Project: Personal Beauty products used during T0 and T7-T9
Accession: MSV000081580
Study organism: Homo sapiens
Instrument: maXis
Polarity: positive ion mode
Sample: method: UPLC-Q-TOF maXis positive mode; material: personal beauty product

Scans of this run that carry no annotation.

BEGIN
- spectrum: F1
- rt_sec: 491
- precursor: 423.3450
mz | norm. int.
183.101 | 27
218.914 | 21
239.178 | 19
250.875 | 22
271.262 | 27
314.180 | 19
344.775 | 22
364.837 | 26
378.827 | 21
423.342 | 100
END

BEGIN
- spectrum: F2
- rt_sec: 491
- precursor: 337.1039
mz | norm. int.
167.139 | 34
238.107 | 58
311.140 | 40
317.002 | 14
319.300 | 31
328.221 | 28
335.179 | 29
335.289 | 38
337.107 | 100
END

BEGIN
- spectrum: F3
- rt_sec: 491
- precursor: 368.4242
mz | norm. int.
82.952 | 10
185.893 | 8
186.889 | 8
198.957 | 8
201.164 | 10
208.893 | 8
323.298 | 8
355.073 | 17
366.681 | 8
368.427 | 100
END

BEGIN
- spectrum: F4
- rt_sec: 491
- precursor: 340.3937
mz | norm. int.
164.903 | 9
184.883 | 9
195.017 | 10
262.848 | 11
297.319 | 9
318.132 | 10
321.321 | 11
323.251 | 12
329.082 | 10
340.394 | 100
END

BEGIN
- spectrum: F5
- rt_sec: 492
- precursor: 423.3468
mz | norm. int.
125.106 | 34
155.156 | 48
205.131 | 35
216.918 | 41
222.927 | 40
231.294 | 51
294.880 | 36
347.238 | 38
406.406 | 44
423.348 | 100
END

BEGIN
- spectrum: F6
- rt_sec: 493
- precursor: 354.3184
mz | norm. int.
80.945 | 50
99.060 | 44
131.089 | 69
141.105 | 51
149.103 | 45
158.966 | 52
245.230 | 42
308.910 | 46
331.305 | 100
333.700 | 65
END

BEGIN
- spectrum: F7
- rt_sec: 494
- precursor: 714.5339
mz | norm. int.
161.017 | 38
177.116 | 46
243.936 | 39
298.991 | 35
378.271 | 49
390.203 | 38
416.705 | 38
483.448 | 38
697.551 | 42
714.541 | 100
END

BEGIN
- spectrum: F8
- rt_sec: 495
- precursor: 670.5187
mz | norm. int.
89.059 | 27
113.130 | 59
133.082 | 26
186.126 | 36
272.120 | 28
294.832 | 25
389.763 | 27
653.496 | 26
668.509 | 33
670.511 | 100
END

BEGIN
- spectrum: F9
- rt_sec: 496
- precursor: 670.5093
mz | norm. int.
153.000 | 17
186.121 | 16
215.142 | 19
227.062 | 16
337.114 | 15
487.732 | 17
585.561 | 15
659.457 | 22
668.461 | 17
670.509 | 100
END

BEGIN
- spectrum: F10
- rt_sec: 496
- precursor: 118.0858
mz | norm. int.
117.000 | 34
118.086 | 100
END

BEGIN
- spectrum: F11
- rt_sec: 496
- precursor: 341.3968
mz | norm. int.
80.949 | 17
125.034 | 12
222.828 | 12
228.145 | 12
236.976 | 13
249.981 | 11
265.251 | 12
270.090 | 11
282.872 | 13
341.398 | 100
END

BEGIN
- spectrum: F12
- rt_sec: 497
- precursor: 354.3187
mz | norm. int.
131.092 | 48
175.133 | 49
184.897 | 60
226.984 | 48
242.856 | 46
258.230 | 52
313.117 | 51
313.300 | 57
331.302 | 100
354.316 | 82
END

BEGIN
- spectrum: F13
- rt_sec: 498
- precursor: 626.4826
mz | norm. int.
105.073 | 23
133.080 | 23
141.169 | 30
175.096 | 25
177.117 | 40
249.127 | 26
299.293 | 27
409.268 | 27
414.772 | 33
626.484 | 100
END

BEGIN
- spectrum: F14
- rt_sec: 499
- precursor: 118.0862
mz | norm. int.
115.528 | 28
118.085 | 100
END

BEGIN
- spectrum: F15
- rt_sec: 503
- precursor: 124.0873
mz | norm. int.
123.092 | 20
124.034 | 14
124.086 | 100
124.289 | 3
END

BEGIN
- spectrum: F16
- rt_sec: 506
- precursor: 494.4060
mz | norm. int.
90.976 | 54
167.093 | 51
168.042 | 46
175.143 | 46
239.147 | 47
242.845 | 47
269.147 | 56
333.184 | 45
446.806 | 45
494.400 | 100
END

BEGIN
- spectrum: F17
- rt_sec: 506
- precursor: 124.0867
mz | norm. int.
123.092 | 12
123.100 | 16
123.863 | 12
124.032 | 15
124.047 | 11
124.086 | 100
END

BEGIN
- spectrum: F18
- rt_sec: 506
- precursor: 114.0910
mz | norm. int.
93.499 | 10
102.513 | 40
110.519 | 9
114.090 | 100
END

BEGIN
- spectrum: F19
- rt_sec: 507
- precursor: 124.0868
mz | norm. int.
82.946 | 10
124.087 | 100
END

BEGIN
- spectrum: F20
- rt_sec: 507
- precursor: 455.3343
mz | norm. int.
96.907 | 13
181.054 | 14
186.938 | 18
211.027 | 11
302.836 | 11
311.181 | 13
381.336 | 12
383.330 | 16
412.960 | 11
455.330 | 100
END

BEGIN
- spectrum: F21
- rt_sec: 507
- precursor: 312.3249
mz | norm. int.
242.848 | 17
252.869 | 13
260.865 | 18
270.279 | 29
271.294 | 25
278.874 | 7
285.191 | 13
290.971 | 12
310.789 | 15
312.324 | 100
END

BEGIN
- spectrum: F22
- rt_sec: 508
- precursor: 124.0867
mz | norm. int.
123.092 | 15
124.087 | 100
124.176 | 3
END

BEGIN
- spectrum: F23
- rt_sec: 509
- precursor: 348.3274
mz | norm. int.
125.028 | 84
151.105 | 100
162.908 | 72
213.007 | 80
230.137 | 80
282.902 | 66
301.889 | 92
302.801 | 57
303.830 | 56
304.124 | 66
END

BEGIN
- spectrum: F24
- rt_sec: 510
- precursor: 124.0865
mz | norm. int.
123.075 | 24
123.093 | 12
123.159 | 4
123.888 | 14
124.036 | 15
124.088 | 100
END

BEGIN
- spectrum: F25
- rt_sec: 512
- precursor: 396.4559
mz | norm. int.
226.946 | 5
278.964 | 5
311.353 | 4
312.836 | 5
340.063 | 5
343.300 | 5
348.247 | 6
377.344 | 5
379.192 | 7
396.455 | 100
END

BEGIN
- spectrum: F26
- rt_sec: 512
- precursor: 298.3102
mz | norm. int.
184.886 | 11
185.046 | 5
201.853 | 15
235.268 | 13
242.894 | 11
246.895 | 7
249.859 | 15
259.939 | 8
298.313 | 100
END

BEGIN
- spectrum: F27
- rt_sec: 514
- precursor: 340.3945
mz | norm. int.
256.258 | 25
257.269 | 10
283.160 | 12
298.310 | 60
299.312 | 47
300.316 | 10
300.974 | 10
317.338 | 11
338.343 | 26
340.394 | 100
END

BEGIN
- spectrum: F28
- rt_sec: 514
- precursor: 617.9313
mz | norm. int.
172.089 | 45
177.109 | 36
275.106 | 47
283.267 | 47
320.290 | 100
320.324 | 50
320.352 | 47
427.755 | 43
570.682 | 38
597.465 | 44
END

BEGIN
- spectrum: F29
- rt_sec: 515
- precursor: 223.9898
mz | norm. int.
127.122 | 10
137.968 | 42
155.976 | 38
159.945 | 26
161.973 | 50
163.965 | 27
167.994 | 37
184.992 | 28
190.958 | 50
200.973 | 100
END

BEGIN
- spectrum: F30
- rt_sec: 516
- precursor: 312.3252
mz | norm. int.
116.960 | 15
189.002 | 18
241.126 | 10
252.822 | 13
260.857 | 10
265.180 | 15
266.843 | 11
312.326 | 100
END

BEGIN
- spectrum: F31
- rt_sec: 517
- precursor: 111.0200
mz | norm. int.
97.014 | 76
98.007 | 100
99.009 | 9
101.021 | 31
END

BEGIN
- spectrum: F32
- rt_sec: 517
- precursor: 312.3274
mz | norm. int.
118.966 | 84
158.963 | 100
184.894 | 90
200.204 | 83
226.952 | 79
267.159 | 49
293.847 | 71
END

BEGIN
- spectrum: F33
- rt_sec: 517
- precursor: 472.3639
mz | norm. int.
138.904 | 40
153.059 | 61
217.924 | 49
238.911 | 39
242.851 | 48
301.009 | 57
317.165 | 100
369.256 | 46
429.810 | 43
449.306 | 47
END

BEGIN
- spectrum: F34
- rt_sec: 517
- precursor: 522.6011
mz | norm. int.
90.975 | 43
166.087 | 31
168.917 | 29
188.101 | 40
287.155 | 31
381.335 | 32
382.335 | 33
392.745 | 29
482.749 | 35
522.602 | 100
END

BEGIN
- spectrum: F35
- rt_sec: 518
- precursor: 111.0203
mz | norm. int.
78.900 | 45
79.995 | 43
88.002 | 37
88.999 | 58
92.950 | 23
97.009 | 50
98.007 | 100
100.015 | 56
106.014 | 66
109.022 | 66
END

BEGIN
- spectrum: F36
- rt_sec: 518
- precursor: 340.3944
mz | norm. int.
156.037 | 10
184.892 | 10
205.131 | 11
277.909 | 12
295.724 | 10
305.721 | 10
318.892 | 13
338.285 | 17
338.394 | 9
340.395 | 100
END

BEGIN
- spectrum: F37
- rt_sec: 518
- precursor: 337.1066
mz | norm. int.
128.107 | 28
165.163 | 36
182.062 | 45
255.961 | 36
266.188 | 36
267.197 | 42
312.150 | 42
319.268 | 33
335.187 | 32
337.108 | 100
END

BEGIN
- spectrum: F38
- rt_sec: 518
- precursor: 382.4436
mz | norm. int.
193.143 | 20
200.204 | 31
200.857 | 19
215.816 | 19
268.059 | 19
286.122 | 27
313.983 | 22
337.064 | 21
378.295 | 19
382.441 | 100
END

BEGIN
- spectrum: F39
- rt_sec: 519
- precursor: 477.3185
mz | norm. int.
82.950 | 13
111.089 | 15
117.089 | 14
153.059 | 14
162.048 | 17
184.894 | 15
243.952 | 16
297.090 | 16
417.302 | 18
477.320 | 100
END

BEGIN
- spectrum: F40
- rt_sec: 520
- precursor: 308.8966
mz | norm. int.
96.923 | 100
117.091 | 89
122.113 | 76
168.045 | 76
181.949 | 93
214.815 | 89
218.869 | 71
293.212 | 72
307.252 | 81
308.892 | 68
END

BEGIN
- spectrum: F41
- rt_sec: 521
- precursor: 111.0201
mz | norm. int.
88.999 | 97
97.011 | 100
97.955 | 61
98.006 | 77
100.006 | 83
101.051 | 13
101.103 | 25
107.009 | 61
109.022 | 28
END

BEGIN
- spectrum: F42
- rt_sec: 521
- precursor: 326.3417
mz | norm. int.
116.973 | 61
132.995 | 58
158.965 | 55
212.879 | 53
256.269 | 58
261.898 | 55
262.889 | 50
281.897 | 43
284.912 | 52
326.344 | 100
END

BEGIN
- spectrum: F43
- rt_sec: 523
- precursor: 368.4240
mz | norm. int.
101.059 | 8
111.042 | 8
147.058 | 7
226.952 | 9
252.877 | 8
309.126 | 9
324.790 | 7
366.361 | 7
366.407 | 8
368.424 | 100
END

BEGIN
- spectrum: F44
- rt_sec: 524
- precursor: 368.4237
mz | norm. int.
127.039 | 12
129.056 | 13
132.984 | 9
145.050 | 7
184.885 | 17
281.200 | 13
350.256 | 15
351.232 | 9
366.129 | 9
368.427 | 100
END

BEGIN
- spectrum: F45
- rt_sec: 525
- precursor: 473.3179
mz | norm. int.
227.200 | 10
249.067 | 40
250.062 | 13
305.131 | 58
306.132 | 12
361.192 | 100
362.198 | 15
417.255 | 38
418.256 | 14
473.318 | 47
END

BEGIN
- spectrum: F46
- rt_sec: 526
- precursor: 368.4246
mz | norm. int.
99.042 | 8
127.041 | 13
128.855 | 8
129.993 | 11
145.050 | 7
257.174 | 7
342.810 | 8
349.978 | 8
363.718 | 7
368.424 | 100
END

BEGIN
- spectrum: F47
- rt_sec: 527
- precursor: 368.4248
mz | norm. int.
95.125 | 9
127.039 | 27
140.902 | 9
158.968 | 7
184.889 | 8
248.927 | 7
299.115 | 19
326.351 | 9
366.412 | 10
368.426 | 100
END

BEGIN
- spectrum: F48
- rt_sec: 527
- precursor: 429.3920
mz | norm. int.
78.077 | 38
90.975 | 48
109.099 | 100
127.110 | 31
192.905 | 33
292.784 | 39
360.336 | 39
391.289 | 41
394.365 | 46
427.298 | 34
END

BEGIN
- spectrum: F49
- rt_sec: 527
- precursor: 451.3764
mz | norm. int.
241.855 | 91
248.055 | 86
284.812 | 100
329.241 | 92
351.199 | 75
376.742 | 78
406.699 | 82
408.063 | 77
413.276 | 83
413.361 | 92
END

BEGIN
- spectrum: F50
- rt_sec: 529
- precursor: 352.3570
mz | norm. int.
94.952 | 19
100.075 | 16
156.143 | 5
182.878 | 9
216.926 | 14
252.834 | 6
291.809 | 5
326.340 | 12
333.282 | 17
352.358 | 100
END

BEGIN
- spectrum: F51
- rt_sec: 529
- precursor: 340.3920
mz | norm. int.
107.083 | 18
121.100 | 15
139.112 | 15
252.875 | 20
284.295 | 14
303.106 | 13
312.087 | 13
317.682 | 12
338.108 | 20
340.394 | 100
END

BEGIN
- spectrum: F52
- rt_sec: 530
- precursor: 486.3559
mz | norm. int.
138.917 | 21
262.104 | 21
277.833 | 23
349.866 | 20
354.810 | 27
374.239 | 50
426.800 | 32
467.672 | 29
470.833 | 22
486.353 | 100
END

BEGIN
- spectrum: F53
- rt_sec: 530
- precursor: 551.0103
mz | norm. int.
117.957 | 46
215.194 | 49
285.278 | 100
326.886 | 48
369.897 | 48
467.819 | 50
469.906 | 50
528.983 | 67
537.001 | 81
540.942 | 47
END

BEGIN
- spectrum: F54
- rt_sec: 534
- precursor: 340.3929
mz | norm. int.
151.149 | 12
163.078 | 11
163.156 | 11
209.117 | 11
243.099 | 12
253.195 | 10
298.326 | 16
311.136 | 10
338.342 | 13
340.395 | 100
END

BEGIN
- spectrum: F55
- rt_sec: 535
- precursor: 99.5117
mz | norm. int.
88.004 | 100
99.510 | 91
END

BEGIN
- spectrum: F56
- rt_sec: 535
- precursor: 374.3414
mz | norm. int.
80.945 | 30
133.976 | 37
150.092 | 33
163.911 | 32
218.943 | 40
233.190 | 33
306.893 | 33
330.096 | 32
372.202 | 41
374.341 | 100
END

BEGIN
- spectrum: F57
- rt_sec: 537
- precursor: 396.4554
mz | norm. int.
90.978 | 9
162.195 | 5
190.900 | 5
226.953 | 4
229.958 | 4
329.042 | 4
367.191 | 3
386.673 | 4
394.351 | 14
396.457 | 100
END

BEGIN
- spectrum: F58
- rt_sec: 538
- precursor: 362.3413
mz | norm. int.
89.059 | 31
90.975 | 25
107.068 | 42
126.032 | 42
158.959 | 37
158.978 | 30
184.884 | 37
187.943 | 24
213.114 | 29
362.338 | 100
END

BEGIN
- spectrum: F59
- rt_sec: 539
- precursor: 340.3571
mz | norm. int.
98.101 | 8
120.927 | 5
160.917 | 6
168.037 | 7
198.181 | 6
318.150 | 6
338.291 | 5
338.341 | 18
338.379 | 6
340.358 | 100
END

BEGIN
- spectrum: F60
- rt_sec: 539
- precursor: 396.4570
mz | norm. int.
100.086 | 4
101.063 | 4
226.955 | 11
228.880 | 4
251.177 | 5
309.819 | 4
374.854 | 4
380.323 | 4
394.349 | 24
396.457 | 100
END
